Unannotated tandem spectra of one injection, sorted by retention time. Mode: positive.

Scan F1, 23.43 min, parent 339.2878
MZ: 81.102 99.014 107.146 109.101 111.069 121.071 123.134 135.077 149.135 151.198 153.181 163.108 165.160 167.117 177.145 191.234 195.158 205.244 247.235 265.232 283.296
Intensity: 141 23 41 202 125 237 89 290 162 55 50 147 54 37 55 80 32 26 528 1000 54

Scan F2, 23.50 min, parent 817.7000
MZ: 184.079 185.037 186.036 799.706
Intensity: 1000 284 97 135

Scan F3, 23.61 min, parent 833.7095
MZ: 125.000 184.073
Intensity: 45 1000

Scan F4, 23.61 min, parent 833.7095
MZ: 184.045 355.116 356.066 448.384 449.408 774.648 804.083 804.800 815.714 824.085 825.026
Intensity: 1000 26 23 23 21 51 59 52 118 25 36

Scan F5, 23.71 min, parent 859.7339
MZ: 184.075 385.288 386.326 413.360 469.374 474.358 475.354 550.531 574.738 585.478 619.587 621.336 635.450 676.668 691.017 698.140 718.598 759.968 799.709 800.733 801.750 816.396 823.749 824.806 829.819 830.894 841.758 842.702
Intensity: 262 80 198 224 157 931 918 71 46 41 42 400 44 198 68 39 48 37 171 252 161 38 306 116 511 50 1000 131

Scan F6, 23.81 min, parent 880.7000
MZ: 184.043 185.024 186.032 593.450 594.533 696.687 820.668 821.650
Intensity: 1000 239 43 37 22 24 61 63

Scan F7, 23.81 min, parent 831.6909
MZ: 184.066 185.042 668.680 669.675 771.660 813.688 821.996 831.685
Intensity: 1000 24 24 115 34 339 24 81

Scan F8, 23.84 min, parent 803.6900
MZ: 184.070 185.022 186.115 784.699 785.711
Intensity: 1000 169 34 115 111

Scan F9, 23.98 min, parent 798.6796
MZ: 125.000 184.073 185.076 264.268 615.627 747.507
Intensity: 27 1000 82 161 33 25

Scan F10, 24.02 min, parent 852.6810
MZ: 184.008 566.459 711.688 791.610 792.635 793.635 852.674
Intensity: 1000 26 27 26 412 369 841

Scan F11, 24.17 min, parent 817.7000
MZ: 184.051 185.024 186.051 799.690
Intensity: 1000 279 89 298

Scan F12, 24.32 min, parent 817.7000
MZ: 184.055 185.033 186.038 799.724
Intensity: 1000 257 80 259

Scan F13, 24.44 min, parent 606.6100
MZ: 236.292 237.254 264.330 265.280 266.262 282.321 283.312 284.306 340.383 341.391 575.633 576.623 587.619 588.545
Intensity: 86 67 380 354 177 46 40 36 47 30 141 42 1000 702

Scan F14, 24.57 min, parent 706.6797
MZ: 108.121 184.073 244.819 262.254 270.729 298.298 327.078 352.826 436.349 453.218 454.220 579.357 580.361 637.043 642.618
Intensity: 132 700 150 362 130 175 392 146 243 517 400 430 1000 144 181

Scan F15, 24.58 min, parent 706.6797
MZ: 184.150 327.155 337.279 367.448 411.335 433.401 436.451 437.274 439.037 440.407 453.331 454.320 461.454 523.559 579.333 580.375 581.410 587.542 630.659 646.408 648.583 649.425 652.714 660.858 670.503 687.929 688.638 689.539
Intensity: 56 36 49 35 29 31 101 40 72 116 63 55 34 127 284 519 120 27 357 119 474 52 34 29 50 98 1000 211

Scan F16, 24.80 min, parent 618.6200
MZ: 250.254 251.257 252.269 253.273 264.269 265.272 266.285 268.263 282.279 283.282 354.374 600.609 601.612 602.624 618.620
Intensity: 131 28 159 35 1000 239 50 21 271 64 65 43 24 52 68

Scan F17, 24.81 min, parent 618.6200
MZ: 251.179 265.281 269.014 279.008 282.253 283.055 354.990 588.883 589.840 600.130 600.826 601.491 602.394
Intensity: 80 1000 21 21 34 182 154 328 119 44 864 489 89

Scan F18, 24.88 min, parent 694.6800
MZ: 307.354 309.366 311.307 366.331 395.353 430.434 617.533 618.656 633.679 634.462 636.617 638.740 658.684 659.583 663.508 676.656 677.491
Intensity: 28 159 103 21 22 21 21 270 23 33 491 31 46 36 35 1000 163

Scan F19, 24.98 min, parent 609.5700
MZ: 137.169 138.181 151.165 165.173 249.273 250.289 267.312 268.285 269.224 324.358 326.387 590.720 591.663
Intensity: 161 60 106 62 219 189 1000 871 76 50 51 148 67

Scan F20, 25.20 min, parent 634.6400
MZ: 95.085 252.268 253.272 254.275 264.268 265.272 266.283 268.299 282.279 283.282 284.294 368.388 369.392 615.624 616.638 634.644
Intensity: 22 92 122 38 742 1000 735 27 181 229 121 273 36 24 478 61

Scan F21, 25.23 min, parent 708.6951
MZ: 321.103 411.433 435.447 523.595 551.546 632.688 650.564 663.439 672.393 690.696 691.584
Intensity: 25 29 27 30 23 413 1000 70 34 179 94

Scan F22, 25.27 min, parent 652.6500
MZ: 264.267 265.271 266.284 268.299 280.299 282.316 284.296 298.310 309.278 316.322 354.373 368.387 370.367 616.639 634.648
Intensity: 40 60 27 82 134 139 52 266 117 41 115 24 22 67 1000

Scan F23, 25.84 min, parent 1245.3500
MZ: 642.363 866.577 895.931 896.976 897.842 971.798 1002.201 1020.901 1047.616 1080.098 1081.138 1082.917 1112.855 1128.783 1146.106 1160.470 1163.964 1169.192 1185.043 1185.882 1187.879 1207.503 1208.437 1209.923 1213.302 1213.992 1226.990 1228.016
Intensity: 34 31 34 55 33 34 31 31 27 26 34 71 27 30 29 40 37 51 114 148 88 30 42 184 63 60 1000 627

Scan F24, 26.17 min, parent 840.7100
MZ: 311.217 313.251 317.170 493.389 495.427 519.421 521.431 541.415 543.423 545.432 567.410 569.436 571.490 573.458 575.487 577.481 583.422 595.459 597.461 599.494 601.474 603.538 623.452 625.578 763.569 793.566 805.671 823.646
Intensity: 27 54 104 25 301 187 145 69 63 118 170 41 37 396 362 76 47 47 41 124 416 31 28 55 30 56 134 1000

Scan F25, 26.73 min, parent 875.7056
MZ: 573.520 575.489 593.462 594.816 595.466 596.449 597.456 599.511 619.465 621.471 622.480 623.494 857.797 875.693
Intensity: 26 7 48 14 299 29 48 19 9 239 22 17 7 1000

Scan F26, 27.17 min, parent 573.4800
MZ: 121.116 135.132 137.164 149.138 161.162 163.161 173.102 175.166 177.204 189.178 219.214 235.252 237.225 243.210 245.221 263.258 293.226 301.274 311.283 313.298 317.276 319.297 335.271 337.296 481.471 499.480 517.503 555.568
Intensity: 79 160 76 158 98 152 59 117 89 70 129 68 537 59 253 558 81 83 421 96 213 1000 66 307 170 494 528 120

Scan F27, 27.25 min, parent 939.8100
MZ: 320.335 446.187 575.567 577.594 589.670 590.591 591.623 592.648 603.818 605.676 616.681 617.662 631.662 635.717 638.352 641.672 650.735 651.571 652.497 658.755 669.693 852.847 879.853 903.733 905.177 920.935 921.860 922.990
Intensity: 61 47 130 49 96 148 178 146 78 66 73 55 55 106 50 132 95 110 79 55 64 61 208 66 136 155 1000 363

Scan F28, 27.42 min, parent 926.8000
MZ: 313.236 314.240 575.503 576.510 577.525 578.518 579.487 601.532 602.503 603.530 604.506 605.496 625.524 626.545 627.538 628.548 629.517 645.473 651.527 652.528 653.539 671.519 890.778 891.774 908.832 909.755
Intensity: 34 23 121 234 171 134 63 28 54 57 93 43 63 161 135 128 76 21 106 326 182 21 49 56 1000 988

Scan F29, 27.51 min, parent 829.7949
MZ: 523.600 524.495 570.639 571.396 812.779 813.783
Intensity: 501 149 1000 351 68 25

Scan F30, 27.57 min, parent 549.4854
MZ: 121.089 123.073 125.167 135.089 139.150 149.112 153.186 163.198 177.196 193.228 195.222 211.176 219.196 221.224 237.218 239.211 247.241 265.219 285.304 293.238 297.339 311.320 313.266 321.287 475.498 493.502 549.482
Intensity: 28 35 7 45 7 32 6 18 7 8 5 81 47 14 189 125 39 155 32 34 6 6 43 25 41 10 1000

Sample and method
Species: Homo sapiens
Instrument: LTQ Velos ETD
Preparation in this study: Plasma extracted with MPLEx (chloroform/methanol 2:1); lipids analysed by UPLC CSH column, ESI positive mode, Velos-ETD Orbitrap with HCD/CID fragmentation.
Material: blood plasma
Clinical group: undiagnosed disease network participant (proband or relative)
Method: LC-MS/MS lipidomics, positive mode
Dataset: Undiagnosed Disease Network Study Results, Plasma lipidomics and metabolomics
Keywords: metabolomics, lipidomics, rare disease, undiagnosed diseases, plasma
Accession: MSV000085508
